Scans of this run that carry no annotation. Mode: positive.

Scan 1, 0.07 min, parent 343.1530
105.0337: 62
106.0377: 3
163.0775: 100
164.0810: 11
281.7035: 2

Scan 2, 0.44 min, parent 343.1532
105.0337: 54
106.0378: 3
144.9603: 2
163.0774: 100
164.0809: 11
241.2389: 2

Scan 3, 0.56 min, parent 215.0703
81.0711: 16
89.0721: 5
95.0858: 22
99.0453: 5
100.1133: 4
105.0707: 4
107.0867: 4
109.1025: 11
119.0864: 4
120.0248: 4
121.0285: 100
121.1020: 5
128.9520: 10
130.0336: 12
146.9620: 4
148.9781: 4
150.9429: 4
151.1493: 6
151.9399: 16
153.0931: 4
157.0279: 12
161.1338: 6
171.1490: 53
181.0880: 17
193.0044: 5
197.1195: 5
199.0987: 6
215.0700: 72

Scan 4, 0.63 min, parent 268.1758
78.9823: 5
84.9610: 5
89.0609: 12
95.0866: 7
102.0042: 6
112.9689: 7
113.9649: 21
114.8703: 5
121.0662: 6
121.1025: 10
161.1335: 6
190.9166: 10
195.1245: 9
216.8910: 40
234.9036: 12
244.8859: 100
245.8898: 24
246.0328: 6
246.8856: 12
247.0286: 9

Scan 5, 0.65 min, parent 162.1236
80.9464: 8
81.0709: 3
84.9602: 33
89.0612: 5
98.9567: 2
102.9706: 11
103.0555: 3
105.0339: 9
113.9646: 3
114.9578: 5
115.9651: 5
116.0720: 5
116.9676: 29
116.9752: 4
117.9603: 2
117.9810: 5
118.9686: 4
120.9824: 6
127.0766: 3
131.0495: 15
132.9683: 5
135.0816: 3
138.9872: 6
138.9956: 4
139.9838: 100
140.9835: 6
143.9987: 6

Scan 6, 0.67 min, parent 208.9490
84.9602: 100
87.0454: 10
90.9777: 3
91.0550: 3
99.0453: 3
102.9706: 25
103.0554: 3
105.0348: 7
105.0709: 3
107.0506: 3
107.0869: 3
109.1022: 3
120.9810: 13
121.0663: 9
125.9877: 15
131.0507: 3
133.1026: 6
143.9967: 55
145.0297: 7
146.9735: 4
149.0596: 27
162.0094: 9
169.9892: 3
175.0980: 3
177.0570: 22
187.9304: 3
191.0726: 7
192.1048: 8

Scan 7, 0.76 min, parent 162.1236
80.9455: 11
84.9602: 25
98.9568: 4
102.9717: 6
105.0349: 10
114.9577: 3
116.9537: 4
116.9676: 33
120.9824: 4
131.0509: 8
132.9682: 4
138.9876: 7
139.9837: 100
140.9842: 5
143.9985: 4

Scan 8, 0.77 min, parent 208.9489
84.9602: 100
87.0453: 8
93.0711: 3
95.0867: 3
99.0448: 3
102.9707: 22
105.0347: 6
107.0710: 3
107.0868: 3
109.0656: 2
120.9810: 13
121.0664: 8
125.9864: 16
131.0510: 2
133.1022: 3
135.0809: 2
143.9967: 49
145.0015: 2
145.0293: 2
146.9736: 3
149.0597: 24
151.0407: 6
151.0770: 2
151.1134: 3
162.0095: 9
177.0541: 18
191.0727: 8
192.1038: 6

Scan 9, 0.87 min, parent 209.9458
83.0865: 11
84.9609: 12
87.0451: 12
89.0610: 5
95.0502: 12
95.0867: 6
99.0446: 26
105.0337: 53
107.0866: 6
109.0659: 6
109.1025: 17
121.0658: 6
123.0452: 5
133.1027: 14
135.1180: 11
146.9742: 18
149.0597: 100
151.0402: 7
153.0926: 12
164.9850: 14
167.0726: 14
169.9898: 12
170.9865: 7
177.0570: 14
179.0723: 18
191.0728: 13
192.1043: 17
193.1256: 5

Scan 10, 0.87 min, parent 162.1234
80.9464: 12
84.9602: 26
89.0611: 4
98.9569: 4
102.9706: 9
103.0557: 2
105.0338: 13
114.9571: 3
115.9713: 4
116.0722: 4
116.9677: 32
119.9758: 3
120.9824: 6
131.0493: 10
132.9682: 2
138.9881: 6
139.9819: 100
140.9844: 7
143.9986: 5

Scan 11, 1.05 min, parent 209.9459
80.9491: 4
83.0865: 5
84.9609: 4
87.0452: 13
89.0606: 5
93.0709: 5
95.0501: 6
99.0455: 17
99.0822: 4
105.0338: 43
105.0711: 4
109.0660: 10
109.1026: 11
119.0872: 5
121.0662: 6
123.0818: 4
133.1024: 6
135.1183: 12
149.0597: 100
151.0407: 17
151.0766: 5
151.1135: 6
153.0927: 11
169.1236: 5
175.1494: 5
177.0572: 15
179.0724: 10
192.1016: 20

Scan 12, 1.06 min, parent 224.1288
90.9771: 16
93.0704: 19
113.9639: 71
114.9563: 22
115.9656: 17
116.9732: 5
117.9813: 15
121.0662: 15
128.0828: 5
131.9743: 34
132.9671: 17
137.9729: 9
140.9975: 11
141.9585: 71
143.9602: 9
155.9768: 19
159.9689: 98
160.9739: 8
160.9879: 7
161.9693: 80
162.0090: 9
165.0546: 34
177.9587: 16
179.9819: 5
184.9718: 10
200.9721: 23
207.1413: 11
224.1277: 100

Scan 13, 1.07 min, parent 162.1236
80.9455: 9
84.9602: 18
98.9570: 4
102.9707: 5
105.0337: 9
116.0720: 3
116.9662: 32
120.9824: 3
131.0509: 6
138.9878: 6
139.0309: 3
139.9820: 100
140.9846: 5

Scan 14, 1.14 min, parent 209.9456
84.9610: 13
87.0454: 13
95.0502: 11
95.0868: 12
99.0454: 15
105.0350: 52
105.0710: 5
107.0868: 6
109.0658: 7
109.1025: 13
119.0867: 5
121.0659: 6
123.0817: 5
133.1026: 14
135.0817: 5
135.1181: 6
137.0971: 5
149.0596: 100
151.0408: 19
151.1130: 6
153.0925: 12
170.9873: 5
177.0569: 19
179.0728: 19
191.0725: 12
192.1048: 19
193.0879: 6
193.1255: 5

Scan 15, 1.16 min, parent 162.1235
80.9463: 9
84.9602: 17
98.9569: 3
102.9716: 4
105.0350: 9
114.9572: 2
115.9716: 3
116.0720: 3
116.9676: 32
120.9823: 4
131.0494: 6
138.9877: 8
139.0311: 3
139.9820: 100
140.9844: 7
143.9980: 3

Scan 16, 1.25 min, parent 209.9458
83.0866: 7
84.9610: 13
87.0453: 13
93.0711: 5
95.0505: 6
95.0869: 6
99.0455: 20
105.0349: 40
107.0868: 6
109.0654: 9
109.1025: 18
121.0658: 5
133.1028: 15
135.0817: 5
135.1184: 5
147.1183: 5
149.0596: 100
151.0407: 14
151.0777: 5
151.1131: 6
153.0929: 14
167.0718: 11
175.1501: 11
177.0571: 14
179.0724: 19
191.0721: 6
192.1044: 22
193.0877: 7

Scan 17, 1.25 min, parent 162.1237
80.9464: 10
84.9601: 16
98.9569: 4
102.9716: 3
105.0350: 8
115.9713: 2
116.0720: 3
116.9677: 33
120.9824: 3
131.0494: 6
135.0819: 3
138.9859: 7
139.9821: 100
140.9845: 6

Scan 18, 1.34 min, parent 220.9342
90.9771: 100
91.0552: 4
119.0493: 35
121.0667: 3
135.0461: 8
139.9642: 2
149.0245: 2
157.9756: 8
161.0615: 2
163.0412: 14
163.0766: 2
174.9861: 2
178.1223: 40

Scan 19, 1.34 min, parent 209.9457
83.0866: 6
84.9610: 12
87.0454: 13
95.0504: 6
95.0863: 9
99.0455: 14
105.0338: 43
107.0868: 5
109.1025: 16
119.0867: 4
121.0664: 6
123.0815: 5
133.1017: 9
135.0818: 4
135.1181: 9
149.0596: 100
151.0406: 6
151.0766: 5
151.1133: 6
153.0927: 6
167.0719: 5
175.0986: 5
177.0547: 21
179.0726: 18
191.0717: 9
192.1050: 13
193.0875: 7
193.1242: 5

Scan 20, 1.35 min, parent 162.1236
80.9456: 9
84.9602: 16
98.9571: 3
102.9705: 6
105.0338: 7
115.9712: 2
116.0721: 3
116.9662: 31
131.0507: 6
138.9858: 7
139.9820: 100
140.9841: 7
143.9984: 2

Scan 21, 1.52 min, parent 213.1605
83.0230: 11
83.0867: 3
84.9602: 68
87.0565: 10
88.0762: 100
89.0611: 27
89.0801: 4
94.0536: 4
95.0869: 11
99.0452: 4
102.9717: 12
109.0661: 4
115.0510: 4
120.9820: 6
125.9874: 10
131.0822: 4
133.0874: 17
143.9967: 31
149.9417: 5
153.0925: 4
167.0722: 16
167.1085: 4
172.9788: 4
183.0680: 3
195.1040: 11
195.1256: 25
197.1187: 4
213.1598: 53

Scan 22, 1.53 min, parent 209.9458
80.9490: 4
83.0868: 6
84.9611: 14
87.0451: 11
89.0608: 10
93.0709: 5
95.0497: 8
95.0864: 10
99.0455: 15
105.0338: 52
105.0708: 6
109.1022: 6
121.0666: 11
133.1030: 12
135.0828: 4
135.1176: 4
149.0595: 100
151.0393: 20
151.0769: 4
151.1129: 5
153.0923: 6
170.9866: 4
177.0572: 11
179.0728: 18
191.0718: 5
192.1049: 19
193.1238: 5
195.1249: 4

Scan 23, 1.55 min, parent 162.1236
80.9464: 8
84.9602: 13
89.0610: 3
98.9570: 4
102.9715: 4
105.0350: 8
116.0722: 3
116.9676: 30
120.9825: 2
131.0509: 5
138.9879: 7
139.9820: 100
140.9844: 5

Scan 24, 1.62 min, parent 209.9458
84.9610: 20
87.0450: 7
89.0609: 7
95.0503: 14
99.0455: 21
105.0350: 51
105.0709: 7
109.0661: 8
109.1022: 8
121.1022: 8
123.0451: 6
123.0818: 7
133.1024: 8
135.0816: 7
135.1180: 13
149.0596: 100
150.0648: 10
151.0408: 17
151.0768: 8
151.1128: 10
153.0920: 9
164.9319: 7
170.9866: 12
177.0571: 20
179.0723: 7
192.1044: 21
193.1241: 6
195.1252: 6

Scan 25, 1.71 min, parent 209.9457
83.0864: 7
84.9610: 15
87.0453: 15
93.0709: 8
95.0504: 8
95.0865: 8
99.0455: 19
105.0339: 56
107.0867: 8
109.0659: 13
109.1024: 18
119.0869: 6
133.1027: 12
135.0820: 7
135.1183: 14
137.0974: 5
149.0596: 100
151.0406: 18
151.1127: 6
153.0931: 15
167.0716: 6
170.9865: 6
177.0569: 16
179.0726: 17
191.0732: 6
192.1049: 21
193.0879: 5
193.1236: 6

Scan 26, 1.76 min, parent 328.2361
89.0611: 36
103.0766: 19
130.0171: 5
133.0873: 29
158.9650: 18
208.8862: 22
226.8933: 52
236.8810: 21
237.9109: 9
254.8922: 31
263.8783: 5
264.8724: 100
265.8792: 9
267.1607: 7
282.8825: 82
283.1799: 41
283.8890: 7

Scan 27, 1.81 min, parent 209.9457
83.0866: 6
84.9603: 25
86.0609: 5
87.0452: 11
88.9535: 6
89.0606: 5
95.0504: 7
95.0865: 5
99.0453: 19
105.0277: 6
105.0338: 51
105.0712: 6
107.0865: 7
109.0660: 12
109.1025: 14
123.0455: 6
123.0817: 5
133.1026: 13
135.1186: 14
149.0596: 100
151.0407: 14
151.1130: 7
153.0920: 5
167.0717: 5
170.9867: 5
177.0571: 16
179.0725: 15
192.1049: 16

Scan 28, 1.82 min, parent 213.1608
83.0226: 6
84.9611: 56
87.0564: 7
88.0761: 100
89.0611: 19
89.0802: 6
95.0865: 6
102.9715: 12
107.0868: 4
109.1025: 6
115.0518: 14
125.9874: 6
131.0830: 5
133.0875: 14
143.9968: 29
149.0967: 4
149.9421: 15
151.1132: 4
154.0635: 5
155.0716: 4
162.0091: 5
167.0714: 7
167.1068: 4
172.0729: 5
195.1058: 7
195.1252: 22
196.1289: 4
213.1597: 62

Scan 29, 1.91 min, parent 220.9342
90.9771: 100
91.0554: 7
111.9700: 10
119.0493: 33
129.9800: 3
133.0656: 2
135.0451: 6
139.9648: 10
157.9739: 13
161.0611: 3
163.0410: 13
163.0772: 9
178.1224: 45
185.1186: 2
203.1297: 3

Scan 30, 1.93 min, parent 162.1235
80.9456: 11
84.9602: 11
98.9567: 3
105.0349: 11
116.0720: 4
116.9677: 33
131.0508: 5
138.9877: 8
139.9820: 100
140.9847: 5

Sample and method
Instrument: Orbitrap (Q-Exactive)
Study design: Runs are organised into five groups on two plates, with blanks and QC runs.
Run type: blank
